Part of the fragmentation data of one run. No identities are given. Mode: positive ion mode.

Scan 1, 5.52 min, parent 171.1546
strong (>30%): 72.0466 83.0880 89.0737 171.1544
medium (5-30%): 55.0562 79.0562 89.9427 111.0841 125.1000 148.9814
weak (<5%): 85.0673 93.0728 100.1149 113.0630 138.8202 150.0977

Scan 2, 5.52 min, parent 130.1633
strong (>30%): 88.1148 130.1631
medium (5-30%): 57.0719 74.0258 74.0987 87.0068
weak (<5%): 57.0275 78.0011 84.0472 84.0835 85.0673 86.0996 89.8931 95.8997 97.0679 103.0570 113.9669 117.1084

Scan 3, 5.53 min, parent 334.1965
strong (>30%): 95.0884 97.0678 101.0628 113.0631
medium (5-30%): 55.0562 57.0355 59.0512 67.0563 69.0720 71.0513 79.0566 81.0723 85.0675 91.0571 93.0727 99.0470 109.0683 111.0474 111.0838 115.0789 123.0840 125.0635 131.0744 137.1003 149.0645 169.0915 171.1073 334.1954

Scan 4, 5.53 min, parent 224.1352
strong (>30%): 93.0728 165.0597 224.1348
medium (5-30%): 58.0671 60.0828 79.0567 91.0570 113.9671 119.0530 121.0686
weak (<5%): 72.9391 77.0408 95.0521 103.0571 105.0479 138.8211 141.9630 155.9793 159.9736 166.0406 177.9603 200.9776 203.0499

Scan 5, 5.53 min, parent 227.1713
strong (>30%): 209.1599
medium (5-30%): 57.0719 153.0956 227.1710
weak (<5%): 55.0562 68.9993 69.0720 81.0724 83.0515 83.0879 93.0727 97.0677 107.0886 109.0680 111.0841 118.9712 119.9785 121.1049 123.0840 125.0635 125.0998 135.0843 149.1005 167.1119 169.0909 181.1636 191.1124

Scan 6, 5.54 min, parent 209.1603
strong (>30%): 209.1599
medium (5-30%): 57.0719 125.1001 153.0954
weak (<5%): 58.9888 61.0064 61.0819 67.0563 68.9992 69.0356 69.0722 71.0513 81.0725 81.8723 83.0518 83.0880 93.0726 105.0731 107.0885 111.0472 121.1050 125.0638 135.0847 149.1003 167.1118 191.1128 202.1361

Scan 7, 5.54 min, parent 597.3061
strong (>30%): 126.0259 464.2965
medium (5-30%): 67.0564 81.0725 93.0727 95.0885 107.0888 109.1045 119.0891 121.1050 133.1054 135.1210 149.1373 161.1371 201.1702 208.0701 215.1866 339.2791 482.3095
weak (<5%): 79.0565 91.0571 105.0730 145.1057 147.1213 159.1218 175.1531 321.2682 349.0190

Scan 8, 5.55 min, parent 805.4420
strong (>30%): 180.1074 343.1752 591.3353
medium (5-30%): 124.0793 136.0800 138.0954 164.0755 211.1293 225.1454 272.1366 284.1351 285.1681 303.1793 344.1823 409.2245 468.2638 593.3506 805.4400
weak (<5%): 120.0843 162.0961 166.0912 258.1194 271.1523 283.1522 330.1686 466.2492 668.3531 699.3989

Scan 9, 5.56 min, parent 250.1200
strong (>30%): 182.0552 250.1196
medium (5-30%): 69.0720 134.0499 165.0280 194.0555
weak (<5%): 134.0977

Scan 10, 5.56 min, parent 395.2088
strong (>30%): 212.1136 226.1296 271.1286 272.1364 395.2083
medium (5-30%): 96.0839 120.0846 124.0797 197.0895 198.0976 254.1250 270.1208
weak (<5%): 79.0565 81.0598 81.0723 107.0523 109.0682 121.0925 150.0959 164.0760 194.1029 196.1186 199.1054 210.0980 211.1052 236.1142 255.0967 257.1125

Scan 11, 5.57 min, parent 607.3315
strong (>30%): 148.0802 166.0913 291.1789
medium (5-30%): 106.0685 273.1685
weak (<5%): 107.0765 149.0879 164.0757 168.1069 180.1072 357.1545 482.2391

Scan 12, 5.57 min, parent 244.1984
strong (>30%): 226.1870
medium (5-30%): 55.0563 57.0719 67.0564 69.0722 81.0724 83.0881 93.0728 95.0885 97.1041 107.0888 121.1049 163.1537 180.1800
weak (<5%): 71.0515 79.0566 97.0676 100.0786 109.0683 111.0841 123.1201 124.1162 125.0997 169.0910 173.1374 181.1635 208.1756 209.1615

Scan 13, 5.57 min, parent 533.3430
strong (>30%): 126.0258 462.2808 480.2921
medium (5-30%): 67.0562 81.0723 93.0726 95.0883 97.0676 105.0730 107.0890 108.0148 119.0892 121.1051 131.0896 133.1050 143.0899 145.1057 147.1209 157.1060 159.1216 169.1067 208.0693 209.1391 213.1697 227.1502 319.2511 337.2639 498.3042

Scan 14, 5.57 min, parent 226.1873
strong (>30%): 83.0881 114.9598 116.9754 117.9834 161.9747 180.1801 226.1866
medium (5-30%): 55.0561 57.0719 69.0721 71.0880 79.0567 81.0723 93.0727 95.0883 97.0674 97.1042 107.0885 115.9674 121.1046 132.9710 139.9924 141.0002 143.9636 163.1529 179.9856 184.9910 209.1601

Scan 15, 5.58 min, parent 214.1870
strong (>30%): 67.0564 81.0723 95.0884
medium (5-30%): 55.0562 69.0721 71.0514 83.0881 85.0673 93.0728 97.0677 97.1043 105.0732 109.1045 119.0890 133.1047 137.1364 161.1373 179.1485 197.1591 214.1864
weak (<5%): 57.0354 79.0566 91.0571 99.0834 121.1050 121.8476 135.1207 137.1004

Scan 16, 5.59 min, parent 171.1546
strong (>30%): 72.0466 83.0880 89.0736 171.1543
medium (5-30%): 55.0562 69.0719 85.0670 89.9424 93.0727 107.0889 111.0838 113.0630 125.1000
weak (<5%): 51.0030 71.0502 97.9220 100.1152 130.9712 148.9816

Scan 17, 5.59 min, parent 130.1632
strong (>30%): 88.1148 130.1631
medium (5-30%): 57.0718 74.0258 74.0986 87.0067
weak (<5%): 67.0564 68.0157 69.0158 78.0011 84.0467 84.0835 85.0674 86.0083 86.0991 93.9434 110.9707 113.9673

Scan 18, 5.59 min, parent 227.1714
strong (>30%): 209.1599
medium (5-30%): 57.0719 153.0958 227.1707
weak (<5%): 55.0561 68.9992 69.0720 83.0516 83.0881 93.0727 97.0315 107.0887 109.0680 111.0839 121.1047 123.0841 125.0634 125.0999 135.0845 167.1117 169.0913 181.1645

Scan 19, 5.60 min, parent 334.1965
strong (>30%): 69.0720 97.0678 101.0629 113.0631
medium (5-30%): 55.0561 57.0355 59.0511 67.0564 71.0515 73.0670 79.0565 81.0723 85.0310 85.0675 91.0571 95.0519 95.0884 99.0472 109.0684 111.0474 111.0838 115.0789 123.0841 131.0744 149.0643 169.0911 171.1071 334.1964

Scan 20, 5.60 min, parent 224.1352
strong (>30%): 93.0728 165.0598 224.1349
medium (5-30%): 58.0671 60.0829 79.0566 91.0569 95.0520 113.9673 119.0528 121.0686
weak (<5%): 77.0407 103.0570 105.0481 112.8577 141.9632 155.9798 159.9740

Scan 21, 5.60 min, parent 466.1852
strong (>30%): 105.0367 107.0524
medium (5-30%): 69.0356 127.0429 231.0720 267.0942
weak (<5%): 53.0406 55.0561 57.0355 79.0567 81.0721 95.0520 95.0883 97.0314 97.0677 99.0470 109.0680 123.0842 155.0754 222.2666 249.0828

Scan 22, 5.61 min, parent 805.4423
strong (>30%): 180.1075 303.1792 343.1755
medium (5-30%): 116.8478 120.0834 124.0794 164.0757 272.1368 284.1357 285.1682 344.1813 409.2238 468.2596 497.7762 571.3550 591.3344 593.3488
weak (<5%): 66.8964 67.9301

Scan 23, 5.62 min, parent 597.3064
strong (>30%): 126.0258 464.2969
medium (5-30%): 81.0722 93.0727 95.0883 107.0889 109.1046 119.0892 121.1048 133.1055 147.1210 149.1371 159.1212 161.1373 175.1537 201.1700 208.0692 215.1856 321.2669 339.2788 482.3057
weak (<5%): 79.0565 91.0570 105.0732 135.1211 145.1053 173.1374 187.1534

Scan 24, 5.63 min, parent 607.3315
strong (>30%): 148.0802 166.0913 291.1790
medium (5-30%): 106.0683 273.1678
weak (<5%): 107.0761 149.0877 164.0757 168.1072 357.1547 482.2425 607.3333

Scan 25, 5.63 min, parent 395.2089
strong (>30%): 212.1134 226.1294 271.1283 272.1361 395.2081
medium (5-30%): 96.0838 120.0844 121.0925 124.0795 198.0974 254.1252 270.1199
weak (<5%): 79.0566 81.0598 81.0723 106.0682 107.0524 108.0839 150.0960 194.1023 196.1177 197.0892 210.0972 211.1056 229.1404 236.1142 255.0959 289.1632

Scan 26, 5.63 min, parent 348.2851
strong (>30%): 55.0562 67.0564 79.0567 81.0724 83.0881 91.0571 93.0728 95.0884 107.0888 109.1046 149.1372 155.1119 173.1226 195.1440 213.1555 277.2243 295.2353
medium (5-30%): 69.0721 71.0877 97.0680 97.1042 99.0836 119.0894 125.0999 133.1053 135.1208 151.1163 189.1175

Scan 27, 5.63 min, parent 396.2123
strong (>30%): 271.1284 272.1342 273.1397 396.2111
medium (5-30%): 81.0722 96.0836 108.0508 120.0847 124.0796 125.0833 151.0798 198.0969 199.1011 212.1133 213.1167 226.1292 227.1328 254.1254 332.2332
weak (<5%): 99.0838 105.0731 107.0522 246.1602 255.1284 256.1007 270.1205 289.1613 361.1748

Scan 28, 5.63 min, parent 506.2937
strong (>30%): 355.2736 373.2846
medium (5-30%): 67.0564 79.0567 81.0724 93.0727 95.0884 105.0731 107.0888 109.1045 119.0893 121.1049 131.0893 133.1051 145.1055 147.1215 159.1217 171.1220 199.1544 213.1705 227.1857 241.2022
weak (<5%): 85.0673 135.1207 143.0899 157.1057 185.1385 337.2610

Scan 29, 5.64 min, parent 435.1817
strong (>30%): 435.1810
medium (5-30%): 67.0564 71.0878 81.0723 91.0571 95.0883 97.0679 100.0361 123.0844 145.1062 323.8226 420.4524

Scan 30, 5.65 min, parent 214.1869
strong (>30%): 67.0564 81.0724 95.0884 161.1374
medium (5-30%): 55.0562 69.0721 79.0567 83.0881 85.0674 91.0569 93.0726 97.0678 99.0835 109.1046 119.0893 133.1053 137.1366 179.1486 197.1597 214.1864
weak (<5%): 71.0513 97.1042 105.0729 107.0890 115.0788 121.1049 123.0841 135.1210

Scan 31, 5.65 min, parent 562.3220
strong (>30%): 429.3126 482.3611
medium (5-30%): 67.0563 79.0566 81.0722 93.0726 95.0885 105.0731 107.0889 109.0678 109.1042 119.0882 121.1048 123.0843 143.0896 145.1055 147.1208 157.1061 159.1219 171.1223 183.1223 197.1389 211.1555 255.1830 311.7016 393.2930 411.3016 447.3263

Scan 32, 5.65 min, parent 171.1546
strong (>30%): 72.0466 83.0880 89.0737 171.1543
medium (5-30%): 55.0562 93.0727 100.1152 107.0886 111.0838 113.0633 125.0996 148.9814
weak (<5%): 66.0115 81.0721 95.9248 130.9707 133.0057

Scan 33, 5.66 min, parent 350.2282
strong (>30%): 107.0524
medium (5-30%): 55.0561 57.0355 67.0563 79.0567 81.0723 83.0516 83.0879 93.0727 95.0883 97.0677 97.1039 99.0470 101.0626 107.0887 109.1045 110.1079 111.0840 113.0635 120.0479 138.0590 150.0599 156.1149 173.1224 174.1260 244.1045 350.2286
weak (<5%): 59.0511

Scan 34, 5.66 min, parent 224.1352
strong (>30%): 93.0727 165.0596 224.1348
medium (5-30%): 58.0671 60.0828 79.0566 91.0570 113.9672 119.0528 121.0685
weak (<5%): 53.0405 65.0405 75.0273 77.0408 88.0177 95.0519 103.0573 105.0477 141.9625 146.1301 155.9794 156.9872 159.9742 177.9612 200.9790

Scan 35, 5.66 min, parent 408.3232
strong (>30%): 355.2734 373.2847
medium (5-30%): 79.0566 81.0724 93.0727 95.0884 105.0730 107.0887 109.1045 119.0892 121.1049 131.0898 133.1055 145.1055 157.1062 159.1219 199.1545 213.1700
weak (<5%): 55.0562 67.0563 97.0678 101.0629 143.0900 147.1213 171.1219 185.1379 227.1856 313.2243

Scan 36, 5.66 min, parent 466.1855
strong (>30%): 105.0367 107.0524
medium (5-30%): 69.0356 127.0429 267.0944
weak (<5%): 53.0406 55.0561 67.0562 71.0513 79.0563 81.0725 85.0670 91.0564 95.0521 95.0885 97.0678 99.0470 101.0627 107.0889 107.8864 109.0680 113.0636 121.1045 156.1151 157.1056 231.0726 249.0830 284.7077

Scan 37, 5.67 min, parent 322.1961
strong (>30%): 55.0562 57.0355 69.0357 83.0517 85.0673 99.0470 111.0839 113.0632
medium (5-30%): 53.0405 53.0622 55.0197 59.0512 67.0564 71.0514 72.0591 73.0671 75.0463 81.0723 85.0309 93.0726 95.0520 95.0884 97.0677 107.0893 113.8791 126.9994 183.8460

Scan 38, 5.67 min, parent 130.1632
strong (>30%): 88.1148 130.1631
medium (5-30%): 57.0718 74.0260 74.0987 87.0067
weak (<5%): 67.0566 78.0011 84.0466 84.0833 86.0989 92.8596 100.9873 113.9670

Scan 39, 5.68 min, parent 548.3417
strong (>30%): 397.3222 415.3330 468.3826
medium (5-30%): 55.0562 67.0564 69.0721 79.0567 81.0723 93.0727 95.0885 97.0677 105.0730 107.0889 109.1041 119.0890 133.1054 143.0896 145.1057 157.1059 159.1217 171.1221 173.1375 183.1219 253.2024 379.3101 433.3452 451.3540 485.3409

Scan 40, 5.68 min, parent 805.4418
strong (>30%): 180.1075 303.1795 343.1755
medium (5-30%): 124.0798 136.0802 138.0955 164.0759 211.1290 225.1453 272.1366 284.1349 285.1678 344.1830 468.2645 591.3347 593.3514 668.3533 699.3931 805.4356
weak (<5%): 120.0844 166.0912 258.1215 270.1434 271.1526 283.1522 330.1661 409.2241 574.3084

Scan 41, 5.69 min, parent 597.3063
strong (>30%): 126.0257 464.2973
medium (5-30%): 67.0564 81.0723 93.0725 95.0885 105.0731 107.0884 109.1043 119.0891 121.1050 133.1054 135.1213 147.1217 149.1371 161.1366 189.1336 201.1697 213.1709 215.1868 339.2791 482.3088
weak (<5%): 79.0567 117.0733 159.1212 175.1532 208.0707 411.9501

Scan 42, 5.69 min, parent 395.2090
strong (>30%): 226.1295 271.1284 272.1362 395.2082
medium (5-30%): 120.0845 124.0795 198.0974 212.1134 254.1252 270.1211
weak (<5%): 79.0565 81.0725 96.0837 107.0524 107.0764 121.0920 132.0847 150.0958 164.0755 194.1024 196.1181 197.0885 210.0976 211.1056 224.1137 236.1140 255.0976 256.1044

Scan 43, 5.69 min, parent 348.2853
strong (>30%): 67.0564 81.0723 109.1046 155.1114 173.1226 195.1439 277.2245
medium (5-30%): 55.0562 69.0720 71.0878 79.0567 83.0880 91.0570 93.0727 95.0884 97.1041 99.0835 107.0889 119.0893 121.1050 125.0999 133.1054 135.1208 149.1371 151.1164 189.1178 213.1547 295.2357

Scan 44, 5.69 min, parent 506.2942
strong (>30%): 355.2736 373.2845
medium (5-30%): 81.0724 93.0728 95.0884 105.0730 107.0887 109.1045 119.0893 121.1049 131.0897 133.1052 145.1054 147.1214 157.1062 159.1218 171.1224 199.1543 213.1703 337.2620
weak (<5%): 79.0566 135.1213 161.1375 173.1376 185.1376 227.1863 241.2023 313.2252

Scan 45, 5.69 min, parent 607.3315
strong (>30%): 148.0802 166.0914 291.1790
medium (5-30%): 106.0684 273.1679
weak (<5%): 107.0764 136.0801 149.0880 164.0755 168.1069 180.1075 231.1564 357.1549 607.3299

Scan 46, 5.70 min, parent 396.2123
strong (>30%): 226.1294 271.1283 272.1339 273.1394 396.2114
medium (5-30%): 120.0845 124.0796 125.0827 198.0973 199.1017 212.1134 213.1169 227.1326
weak (<5%): 79.0567 81.0723 96.0836 107.0522 121.0929 150.0957 164.0748 196.0819 197.0887 210.0977 211.1039 236.1135 254.1246 255.1279 270.1204

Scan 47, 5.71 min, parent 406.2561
strong (>30%): 55.0562 97.1042 109.1047 125.1001 173.1227 189.1180
medium (5-30%): 59.0512 67.0564 69.0720 79.0565 81.0722 83.0881 91.0571 93.0729 95.0885 97.0678 107.0889 119.0892 155.1113 171.1070 325.2108 343.2226 371.2160
weak (<5%): 69.0356 99.0833 109.0685 201.1181 213.1542

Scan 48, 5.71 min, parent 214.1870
strong (>30%): 67.0564 81.0724 95.0885 161.1376
medium (5-30%): 55.0562 69.0721 71.0515 79.0568 83.0880 85.0672 91.0570 93.0727 97.0677 97.1043 99.0836 105.0732 109.1043 119.0892 133.1053 135.1210 137.1370 179.1484 197.1599 214.1866
weak (<5%): 57.0718 82.0759 107.0891 121.1052

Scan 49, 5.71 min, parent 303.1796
strong (>30%): 243.1564 303.1790
medium (5-30%): 120.0845 124.0795 148.0802 166.0916 180.1075 215.1244 215.1609 228.1326 230.1484 244.1600
weak (<5%): 55.0198 67.0562 121.0923 134.1007 198.1340 202.1297 213.1087 214.1144 226.1280 229.1387 272.1290

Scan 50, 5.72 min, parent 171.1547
strong (>30%): 55.0562 72.0466 83.0881 89.0737 171.1544
medium (5-30%): 100.1155 107.0889 111.0841 148.9818
weak (<5%): 53.0346 57.0719 69.0720 98.8778 113.0632 125.1004

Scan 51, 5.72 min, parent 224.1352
strong (>30%): 93.0727 165.0596 224.1348
medium (5-30%): 58.0671 60.0828 79.0566 91.0569 113.9671 119.0530 121.0684
weak (<5%): 54.0280 95.0517 103.0575 105.0480 119.0151 141.9630 143.1715 155.9798 159.9736 194.1824 200.9788

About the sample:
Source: Mus musculus
Mass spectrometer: Q Exactive
Data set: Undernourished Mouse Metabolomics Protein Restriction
